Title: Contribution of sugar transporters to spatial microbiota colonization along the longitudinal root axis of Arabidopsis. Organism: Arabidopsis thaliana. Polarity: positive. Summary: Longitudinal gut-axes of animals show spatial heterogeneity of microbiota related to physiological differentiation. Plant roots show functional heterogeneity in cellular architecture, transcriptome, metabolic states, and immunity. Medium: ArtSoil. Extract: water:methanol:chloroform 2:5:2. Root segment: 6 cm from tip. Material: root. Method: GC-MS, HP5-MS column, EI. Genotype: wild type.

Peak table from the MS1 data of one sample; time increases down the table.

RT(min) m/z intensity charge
14.15 378.172 2.5e3 -
14.15 229.110 2.4e3 -
14.15 219.104 2.4e3 -
14.15 184.050 2.3e3 -
14.16 231.096 2.0e4 1
14.16 117.042 1.5e4 1
14.16 133.020 1.3e4 -
14.16 133.057 1.1e4 -
14.16 143.058 1.1e4 -
14.16 189.085 7.5e3 -
14.16 176.046 6.9e3 -
14.16 103.060 6.9e3 -
14.16 159.052 5.7e3 -
14.16 218.107 5.4e3 -
14.16 264.118 5.2e3 1
14.16 288.120 4.9e3 -
14.16 172.103 4.8e3 -
14.16 230.102 4.1e3 -
14.16 127.033 3.8e3 -
14.16 272.123 3.6e3 -
14.16 205.114 3.6e3 -
14.16 214.099 3.2e3 -
14.16 134.048 3.2e3 -
14.16 422.165 3.1e3 1
14.16 145.072 3.1e3 -
14.16 332.117 2.8e3 -
14.16 347.162 2.7e3 -
14.16 188.100 2.6e3 -
14.16 85.046 2.6e3 -
14.16 234.106 2.6e3 1
14.16 256.092 2.5e3 -
14.16 102.043 2.3e3 -
14.16 83.018 2.3e3 -
14.16 61.014 4.6e3 -
14.16 258.098 3.7e3 -
14.16 150.057 3.5e3 -
14.16 91.055 2.4e3 -
14.16 290.135 1.3e4 1
14.20 308.178 3.2e3 1
14.22 204.106 1.0e4 -
14.22 83.016 1.3e4 -
14.22 271.129 8.5e3 1
14.22 231.130 7.2e3 -
14.22 133.052 7.0e3 -
14.22 133.019 6.4e3 -
14.22 205.112 5.5e3 -
14.22 130.072 4.1e3 -
14.22 319.143 3.6e3 1
14.22 81.037 2.6e3 1
14.22 117.071 2.5e3 -
14.22 171.089 2.4e3 -
14.23 335.166 1.9e4 1
14.23 129.076 1.9e4 -
14.23 243.132 1.5e4 -
14.23 257.112 1.4e4 1
14.23 133.042 8.5e3 -
14.23 292.146 7.8e3 -
14.23 347.165 7.7e3 1
14.23 219.106 7.5e3 -
14.23 345.151 6.9e3 1
14.23 317.154 6.8e3 1
14.23 163.102 6.2e3 1
14.23 117.042 5.5e3 -
14.23 435.205 5.0e3 1
14.23 220.104 4.0e3 -
14.23 227.136 3.7e3 -
14.23 525.257 3.5e3 1
14.23 293.143 2.7e3 -
14.23 291.138 2.5e3 -
14.23 246.250 2.5e3 -
14.23 150.059 2.4e3 -
14.23 203.099 4.1e3 -
14.23 244.132 4.0e3 -
14.23 333.178 2.9e3 -
14.23 264.120 9.1e3 1
14.25 131.076 4.4e3 -
14.25 116.058 2.7e3 -
14.27 207.041 1.4e4 -
14.27 281.062 1.4e4 1
14.27 295.115 1.2e4 -
14.27 369.136 6.4e3 1
14.27 296.116 4.2e3 -
14.27 355.083 3.7e3 1
14.27 208.041 3.0e3 -
14.27 297.112 2.5e3 -
14.27 209.038 2.4e3 -
14.27 292.143 3.4e3 -
14.27 341.032 3.1e3 -
14.28 191.099 1.5e4 -
14.28 205.109 5.9e3 -
14.28 192.099 2.8e3 -
14.30 102.049 2.8e3 -
14.30 130.068 1.2e4 -
14.30 227.108 8.5e3 -
14.30 84.031 5.6e3 -
14.30 202.112 3.4e3 -
14.30 128.056 3.2e3 -
14.30 188.096 3.2e3 -
14.30 156.032 3.2e3 -
14.30 170.049 2.9e3 -
14.30 186.080 2.7e3 -
14.31 155.066 3.5e3 -
14.31 156.073 2.6e3 -
14.35 319.165 2.4e3 -
14.35 110.025 1.6e4 1
14.35 204.107 1.6e4 -
14.35 361.183 1.5e4 1
14.35 191.099 1.1e4 1
14.35 169.075 4.8e3 -
14.35 243.130 4.5e3 -
14.35 133.038 4.4e3 -
14.35 205.110 4.2e3 -
14.35 305.152 2.7e3 -
14.35 333.183 2.5e3 -
14.36 271.129 3.0e3 -
14.36 129.043 1.0e4 -
14.36 129.074 7.3e3 -
14.36 127.031 3.6e3 -
14.37 316.116 1.7e4 1
14.37 231.100 3.5e3 -
14.37 246.117 2.8e3 -
14.38 157.070 1.5e4 -
14.38 129.046 1.2e4 -
14.38 245.113 8.1e3 -
14.40 130.068 2.4e3 -
14.40 231.113 2.4e3 -
14.41 204.108 1.6e4 -
14.41 189.085 8.5e3 1
14.41 364.193 7.3e3 1
14.41 277.157 6.9e3 -
14.41 133.055 5.0e3 -
14.41 172.103 2.6e3 -
14.41 201.107 2.6e3 -
14.41 133.059 4.7e3 -
14.46 305.153 1.6e4 -
14.46 117.042 1.5e4 1
14.46 89.045 9.2e3 1
14.46 365.178 7.9e3 1
14.46 306.157 6.4e3 -
14.46 435.201 6.0e3 1
14.46 345.151 4.7e3 -
14.46 301.141 4.0e3 -
14.46 163.073 3.2e3 -
14.46 197.073 2.7e3 -
14.46 85.033 2.6e3 -
14.46 233.111 2.6e3 -
14.46 113.034 2.4e3 -
14.46 143.059 7.5e3 -
14.46 221.101 6.4e3 -
14.46 335.159 4.7e3 -
14.46 406.198 2.6e3 -
14.46 466.229 2.5e3 -
14.47 131.044 1.8e4 -
14.47 220.106 1.5e4 -
14.47 133.051 1.2e4 -
14.47 204.106 1.1e4 -
14.47 191.098 9.0e3 1
14.47 229.115 8.2e3 -
14.47 99.043 6.4e3 -
14.47 169.075 4.6e3 -
14.47 257.114 4.4e3 -
14.47 361.153 4.1e3 1
14.47 230.120 3.9e3 -
14.47 150.058 3.9e3 -
14.47 271.097 3.8e3 -
14.47 156.088 3.6e3 -
14.47 207.041 3.3e3 -
14.47 134.050 3.2e3 -
14.47 291.139 2.6e3 -
14.47 466.224 2.4e3 -
14.47 357.154 1.8e4 1
14.47 100.025 1.5e4 -
14.47 146.087 1.5e4 -
14.47 171.085 1.2e4 -
14.47 130.058 1.2e4 -
14.47 173.075 1.0e4 -
14.47 258.119 9.6e3 -
14.47 356.166 9.6e3 -
14.47 317.147 9.3e3 -
14.47 190.096 8.5e3 -
14.47 172.096 7.8e3 -
14.47 174.077 7.7e3 -
14.47 132.041 7.3e3 -
14.47 260.126 6.8e3 -
14.47 202.098 5.5e3 -
14.47 72.041 5.5e3 -
14.47 246.116 5.5e3 -
14.47 315.138 4.9e3 -
14.47 318.147 4.3e3 -
14.47 101.049 4.2e3 -
14.47 215.102 4.1e3 -
14.47 203.098 3.8e3 -
14.47 231.110 3.7e3 -
14.47 71.993 3.3e3 -
14.47 115.069 3.1e3 -
14.47 200.076 3.0e3 -
14.47 86.044 2.6e3 -
14.47 84.032 2.3e3 -
14.47 100.059 1.6e4 -
14.47 330.161 9.7e3 -
14.47 303.135 5.4e3 1
14.47 374.178 4.3e3 -
14.47 127.030 3.6e3 -
14.47 288.146 3.3e3 -
14.47 175.070 3.2e3 -
14.47 289.149 2.8e3 -
14.48 219.116 5.8e3 -
14.49 103.061 1.6e4 1
14.49 277.157 5.4e3 1
14.49 364.195 5.3e3 -
14.51 428.209 1.8e4 1
14.51 503.238 6.1e3 1
14.51 403.211 5.9e3 1
14.52 133.048 2.6e3 -
14.54 303.132 5.3e3 1
14.55 146.030 4.0e3 -
14.55 331.157 2.7e3 -
14.55 172.102 2.6e3 -
14.55 321.167 2.3e3 -
14.55 236.081 9.9e3 1
14.55 229.117 8.8e3 -
14.55 482.202 8.0e3 1
14.55 230.121 4.5e3 -
14.55 146.028 4.3e3 -
14.55 130.075 4.1e3 -
14.55 289.088 2.8e3 -
14.55 201.119 2.8e3 -
14.55 331.161 2.5e3 -
14.55 220.110 2.4e3 -
14.55 450.229 2.3e3 1
14.55 231.101 6.3e3 -
14.55 332.197 5.0e3 -
14.55 203.099 4.1e3 -
14.55 291.142 2.6e3 -
14.55 317.154 2.6e3 -
14.56 243.127 3.4e3 -
14.56 169.075 3.2e3 -
14.56 435.205 2.9e3 1
14.56 422.257 2.4e3 -
14.56 207.100 2.4e3 -
14.56 242.145 2.4e3 -
14.56 345.152 2.4e3 -
14.56 379.226 5.3e3 1
14.56 190.086 3.3e3 -
14.56 207.046 3.2e3 -
14.57 207.104 2.5e3 -
14.57 178.087 5.7e3 -
14.57 369.159 4.0e3 -
14.57 397.147 3.5e3 1
14.57 134.059 3.1e3 -
14.57 368.179 2.9e3 -
14.57 377.175 2.8e3 1
14.57 116.035 2.7e3 -
14.58 377.181 2.6e3 -
14.61 318.162 7.9e3 -
14.61 432.214 3.0e3 -
14.62 151.048 3.5e3 -
14.62 203.104 3.4e3 -
14.62 305.154 1.5e4 -
14.62 83.052 8.5e3 -
14.62 233.133 6.8e3 -
14.62 100.061 6.1e3 -
14.62 143.059 6.0e3 -
14.62 232.124 5.8e3 -
14.62 306.156 5.8e3 -
14.62 150.059 5.1e3 -
14.62 343.159 4.6e3 -
14.62 262.139 4.5e3 -
14.62 376.192 4.2e3 1
14.62 344.163 3.6e3 -
14.62 72.042 3.5e3 -
14.62 134.053 3.3e3 -
14.62 245.122 3.0e3 -
14.62 202.113 3.0e3 -
14.62 215.099 2.7e3 -
14.62 91.057 2.6e3 -
14.62 243.121 2.5e3 -
14.62 148.180 2.5e3 -
14.63 133.052 1.7e4 -
14.63 291.138 1.4e4 -
14.63 105.077 1.4e4 -
14.63 130.076 1.4e4 -
14.63 201.113 1.3e4 -
14.63 277.158 9.8e3 -
14.63 307.167 9.0e3 1
14.63 274.140 8.8e3 1
14.63 216.100 8.1e3 -
14.63 364.193 7.5e3 -
14.63 221.094 7.3e3 -
14.63 163.076 5.8e3 -
14.63 374.178 5.2e3 -
14.63 292.142 5.2e3 -
14.63 244.128 4.6e3 -
14.63 300.156 4.4e3 -
14.63 101.046 3.6e3 -
14.63 210.102 3.4e3 -
14.63 234.117 3.4e3 -
14.63 172.102 3.4e3 -
14.63 464.232 2.9e3 1
14.63 246.119 2.9e3 -
14.63 142.072 2.7e3 -
14.63 293.140 2.7e3 -
14.63 186.099 2.6e3 -
14.63 175.070 2.5e3 -
14.63 302.151 2.4e3 -
14.63 173.091 2.4e3 -
14.63 333.173 2.3e3 -
14.63 207.043 4.2e3 -
14.63 114.042 4.0e3 -
14.63 365.197 4.0e3 -
14.63 278.157 3.3e3 -
14.63 132.043 2.8e3 -
14.63 466.245 2.7e3 -
14.63 321.326 2.6e3 -
14.63 293.144 2.5e3 -
14.63 215.096 2.4e3 -
14.63 145.065 2.4e3 -
14.63 422.255 3.0e3 1
14.66 227.109 3.0e3 -
14.67 244.099 3.9e3 -
14.68 156.126 8.2e3 -
14.68 174.119 7.1e3 -
14.68 131.087 3.2e3 -
14.68 317.237 2.5e3 1
14.69 273.122 3.9e3 1
14.70 133.057 4.8e3 -
14.70 130.071 2.3e3 -
14.70 303.131 1.1e4 1
14.70 206.113 3.5e3 -
14.70 406.194 2.6e3 1
14.70 172.103 4.5e3 -
14.71 134.050 2.3e3 -
14.71 218.117 9.8e3 -
14.72 110.025 1.2e4 1
14.72 361.181 5.1e3 1
14.72 450.228 3.7e3 1
14.72 169.075 2.5e3 -
14.72 257.112 2.3e3 -
14.73 359.131 2.3e3 -
14.74 242.079 2.3e3 -
14.74 243.109 2.8e3 -
14.75 299.252 1.2e4 1
14.75 129.042 8.9e3 -
14.77 294.131 2.5e3 -
14.77 324.170 5.3e3 1
14.77 219.103 3.2e3 -
14.78 189.085 5.1e3 -
14.78 305.153 3.5e3 -
14.78 217.114 2.0e4 1
14.78 157.074 1.7e4 1
14.78 129.076 1.2e4 -
14.78 160.085 1.2e4 1
14.78 103.060 9.1e3 1
14.78 89.045 7.3e3 1
14.78 204.105 6.8e3 -
14.78 229.117 5.7e3 -
14.78 130.074 3.2e3 -
14.78 291.138 2.4e3 -
14.78 233.134 2.4e3 -
14.78 201.111 2.7e3 -
14.78 307.167 2.3e3 -
14.79 202.112 3.7e3 -
14.82 218.111 1.1e4 -
14.88 244.097 6.9e3 1
14.88 206.113 2.5e3 -
14.88 204.107 1.1e4 -
14.88 205.113 9.5e3 -
14.88 117.041 6.0e3 -
14.88 129.075 3.2e3 -
14.89 319.169 1.4e4 1
14.89 217.112 1.3e4 1
14.89 157.074 3.6e3 -
14.95 374.143 1.2e4 1
14.97 334.144 6.0e3 1
14.97 359.130 4.9e3 -
14.97 304.144 4.7e3 -
14.97 449.184 3.2e3 -
14.98 117.040 1.7e4 1
14.98 303.138 2.7e3 -
14.98 132.043 2.6e3 -
14.98 129.041 1.9e4 -
14.98 205.111 1.5e4 -
14.98 69.035 1.1e4 -
14.98 345.149 1.1e4 1
14.98 215.100 6.6e3 -
14.98 89.044 5.6e3 -
14.98 206.107 5.5e3 -
14.98 259.122 4.7e3 -
14.98 101.045 4.5e3 -
14.98 307.150 4.1e3 1
14.98 155.061 3.8e3 -
14.98 245.117 3.6e3 -
14.98 135.010 3.6e3 -
14.98 104.061 3.4e3 -
14.98 258.114 3.2e3 -
14.98 134.049 3.1e3 -
14.98 177.081 2.6e3 -
14.98 127.057 2.5e3 -
14.98 175.066 2.3e3 -
14.98 319.165 2.0e4 1
